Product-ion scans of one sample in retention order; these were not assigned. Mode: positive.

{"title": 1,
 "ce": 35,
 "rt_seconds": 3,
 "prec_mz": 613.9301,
 "msms": [[315.731,1.00],[221.015,0.88],[215.141,0.78],[534.524,0.72],[550.450,0.70],[335.700,0.70],[256.997,0.68],[572.824,0.66],[466.657,0.60],[460.446,0.59]]}

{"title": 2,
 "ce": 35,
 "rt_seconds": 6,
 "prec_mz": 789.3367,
 "msms": [[526.258,1.00],[789.338,0.72],[381.080,0.61],[552.521,0.51],[632.581,0.47],[742.545,0.44],[577.935,0.42],[690.627,0.39],[785.713,0.39],[786.525,0.35]]}

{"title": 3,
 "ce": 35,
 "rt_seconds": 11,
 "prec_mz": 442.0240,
 "msms": [[409.274,1.00],[334.846,0.97],[277.300,0.84],[307.915,0.83],[219.013,0.63],[197.254,0.57],[315.713,0.56],[296.754,0.56],[367.999,0.55],[315.723,0.54]]}

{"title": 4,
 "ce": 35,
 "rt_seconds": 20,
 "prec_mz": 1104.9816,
 "msms": [[789.301,1.00],[931.065,0.36],[699.819,0.34],[480.529,0.34],[614.094,0.34],[334.895,0.33],[526.113,0.33],[480.274,0.32],[986.978,0.32],[613.778,0.30]]}

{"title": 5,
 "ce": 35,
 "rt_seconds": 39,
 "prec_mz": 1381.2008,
 "msms": [[789.297,1.00],[700.477,0.46],[463.485,0.39],[700.381,0.34],[979.008,0.33],[705.471,0.32],[649.815,0.30],[535.472,0.29],[574.370,0.28],[699.822,0.28]]}

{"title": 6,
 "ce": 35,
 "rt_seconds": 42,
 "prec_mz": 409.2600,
 "msms": [[276.301,1.00],[187.936,0.96],[206.213,0.96],[228.851,0.92],[276.251,0.92],[277.019,0.90],[223.001,0.86],[183.137,0.85],[121.054,0.85],[133.821,0.85]]}

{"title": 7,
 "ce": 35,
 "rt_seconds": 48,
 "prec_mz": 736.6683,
 "msms": [[315.717,1.00],[578.623,0.72],[263.179,0.64],[246.046,0.58],[555.788,0.54],[660.449,0.52],[409.250,0.49],[316.905,0.49],[587.815,0.48],[204.210,0.48]]}

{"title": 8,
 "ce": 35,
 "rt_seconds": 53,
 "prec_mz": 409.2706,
 "msms": [[409.269,1.00],[107.013,0.99],[354.999,0.76],[127.981,0.62],[200.993,0.59],[296.134,0.48],[179.225,0.47],[303.057,0.45],[137.045,0.43],[394.410,0.43]]}

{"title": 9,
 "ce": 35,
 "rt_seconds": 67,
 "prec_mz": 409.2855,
 "msms": [[362.001,1.00],[294.956,0.94],[340.673,0.93],[334.899,0.84],[315.699,0.78],[202.195,0.77],[334.860,0.77],[361.840,0.77],[141.086,0.73],[182.793,0.72]]}

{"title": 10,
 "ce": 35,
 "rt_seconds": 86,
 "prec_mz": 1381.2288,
 "msms": [[581.559,1.00],[526.220,0.76],[690.642,0.73],[480.418,0.62],[442.021,0.45],[574.272,0.40],[634.655,0.28],[770.969,0.28],[895.305,0.26],[441.854,0.26]]}

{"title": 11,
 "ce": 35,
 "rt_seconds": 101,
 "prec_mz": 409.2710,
 "msms": [[352.680,1.00],[352.667,0.97],[162.091,0.96],[345.936,0.91],[395.140,0.85],[120.073,0.83],[380.944,0.78],[133.901,0.77],[147.163,0.77],[369.963,0.75]]}

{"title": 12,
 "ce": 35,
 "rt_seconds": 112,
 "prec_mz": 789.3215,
 "msms": [[315.740,1.00],[257.771,0.52],[288.126,0.50],[251.937,0.48],[649.868,0.45],[649.900,0.44],[736.399,0.42],[230.167,0.42],[232.182,0.39],[288.254,0.38]]}

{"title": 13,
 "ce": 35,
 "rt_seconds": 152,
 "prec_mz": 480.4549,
 "msms": [[315.737,1.00],[263.116,0.51],[238.817,0.32],[179.779,0.32],[457.123,0.31],[179.098,0.30],[409.141,0.30],[174.131,0.29],[174.147,0.29],[439.432,0.26]]}

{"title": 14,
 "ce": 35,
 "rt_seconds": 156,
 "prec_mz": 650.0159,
 "msms": [[315.730,1.00],[171.824,0.76],[416.233,0.69],[502.158,0.64],[409.164,0.61],[416.313,0.52],[236.811,0.50],[370.066,0.49],[480.429,0.47],[441.871,0.44]]}

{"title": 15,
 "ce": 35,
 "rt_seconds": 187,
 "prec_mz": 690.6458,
 "msms": [[315.723,1.00],[480.431,0.60],[502.031,0.46],[206.783,0.43],[351.709,0.42],[414.240,0.39],[414.201,0.36],[356.415,0.35],[356.320,0.31],[381.666,0.31]]}

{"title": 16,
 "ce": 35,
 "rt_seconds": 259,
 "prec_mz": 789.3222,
 "msms": [[502.306,1.00],[315.737,0.89],[663.766,0.41],[451.760,0.41],[552.214,0.40],[351.286,0.39],[740.960,0.39],[524.349,0.39],[524.304,0.39],[292.343,0.36]]}

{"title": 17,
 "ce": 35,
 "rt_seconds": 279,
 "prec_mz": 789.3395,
 "msms": [[552.526,1.00],[233.216,0.71],[718.178,0.71],[315.729,0.70],[623.234,0.68],[736.829,0.66],[317.015,0.64],[317.093,0.62],[293.088,0.57],[246.812,0.56]]}

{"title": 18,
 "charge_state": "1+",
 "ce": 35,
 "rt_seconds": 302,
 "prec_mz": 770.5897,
 "msms": [[315.728,1.00],[460.443,0.99],[245.979,0.77],[214.752,0.75],[700.007,0.73],[736.502,0.72],[613.877,0.70],[690.263,0.63],[690.346,0.63],[699.762,0.63]]}

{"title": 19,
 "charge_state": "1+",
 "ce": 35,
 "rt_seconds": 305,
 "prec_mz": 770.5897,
 "msms": [[354.766,1.00],[315.729,0.88],[605.964,0.62],[309.901,0.59],[519.245,0.55],[478.579,0.50],[622.925,0.48],[437.683,0.48],[613.560,0.48],[581.711,0.47]]}

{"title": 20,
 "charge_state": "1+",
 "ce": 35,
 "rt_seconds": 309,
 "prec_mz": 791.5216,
 "msms": [[275.332,1.00],[517.780,0.77],[331.690,0.75],[581.120,0.73],[690.274,0.73],[517.854,0.68],[561.677,0.64],[581.534,0.62],[217.779,0.60],[561.548,0.59]]}

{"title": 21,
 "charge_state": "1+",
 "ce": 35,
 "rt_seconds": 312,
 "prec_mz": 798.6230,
 "msms": [[315.733,1.00],[442.904,0.92],[425.024,0.77],[613.467,0.70],[528.129,0.69],[375.414,0.65],[293.887,0.64],[650.230,0.59],[734.204,0.55],[425.060,0.52]]}

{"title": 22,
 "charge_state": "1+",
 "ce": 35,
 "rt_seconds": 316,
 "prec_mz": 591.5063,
 "msms": [[315.726,1.00],[302.245,0.61],[552.674,0.54],[237.212,0.45],[322.250,0.43],[177.164,0.41],[543.498,0.41],[433.093,0.37],[154.161,0.35],[356.385,0.34]]}

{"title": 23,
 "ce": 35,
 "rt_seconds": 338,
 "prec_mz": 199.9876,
 "msms": [[158.961,1.00],[158.949,0.21],[176.972,0.09],[182.081,0.05],[184.792,0.04],[180.162,0.04],[102.878,0.03],[67.068,0.03],[197.870,0.03],[159.022,0.03]]}

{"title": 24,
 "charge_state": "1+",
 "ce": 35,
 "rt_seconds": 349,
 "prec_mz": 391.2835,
 "msms": [[280.162,1.00],[149.023,0.59],[315.733,0.39],[227.265,0.32],[252.310,0.31],[163.831,0.29],[280.207,0.29],[137.852,0.27],[340.330,0.26],[389.469,0.25]]}

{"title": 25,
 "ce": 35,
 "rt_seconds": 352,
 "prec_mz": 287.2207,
 "msms": [[203.034,1.00],[107.913,0.25],[170.165,0.21],[228.862,0.20],[102.028,0.20],[170.169,0.19],[167.968,0.19],[81.918,0.18],[173.859,0.18],[204.257,0.18]]}

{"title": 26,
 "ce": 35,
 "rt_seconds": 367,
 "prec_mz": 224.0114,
 "msms": [[182.962,1.00],[200.973,0.07],[207.032,0.07],[187.801,0.04],[190.067,0.04],[96.882,0.04],[190.078,0.03],[222.067,0.03],[67.064,0.03],[212.037,0.03]]}

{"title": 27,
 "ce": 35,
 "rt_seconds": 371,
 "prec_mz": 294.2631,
 "msms": [[249.206,1.00]]}

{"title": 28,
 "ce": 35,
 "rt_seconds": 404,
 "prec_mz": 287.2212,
 "msms": [[203.034,1.00],[234.766,0.37],[159.171,0.36],[251.153,0.30],[160.029,0.28],[185.961,0.24],[82.887,0.24],[190.195,0.23],[223.893,0.21],[97.924,0.20]]}

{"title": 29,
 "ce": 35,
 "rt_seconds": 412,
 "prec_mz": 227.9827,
 "msms": [[186.956,1.00],[169.087,0.05],[127.095,0.04],[186.884,0.04],[186.868,0.03],[111.886,0.03],[172.017,0.03],[71.910,0.03],[172.036,0.03],[123.989,0.03]]}

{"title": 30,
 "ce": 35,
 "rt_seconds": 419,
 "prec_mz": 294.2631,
 "msms": [[249.206,1.00]]}

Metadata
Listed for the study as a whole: Petroselinum crispum, blank sample
MS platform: LTQ-FT (Thermo Fisher Scientific)
Sample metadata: tissue: shoot; organism: Petroselinum crispum; treatment: greenhouse grown, 34S labeled; cultivar: Paramount
Data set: LC-MS analysis of parsley
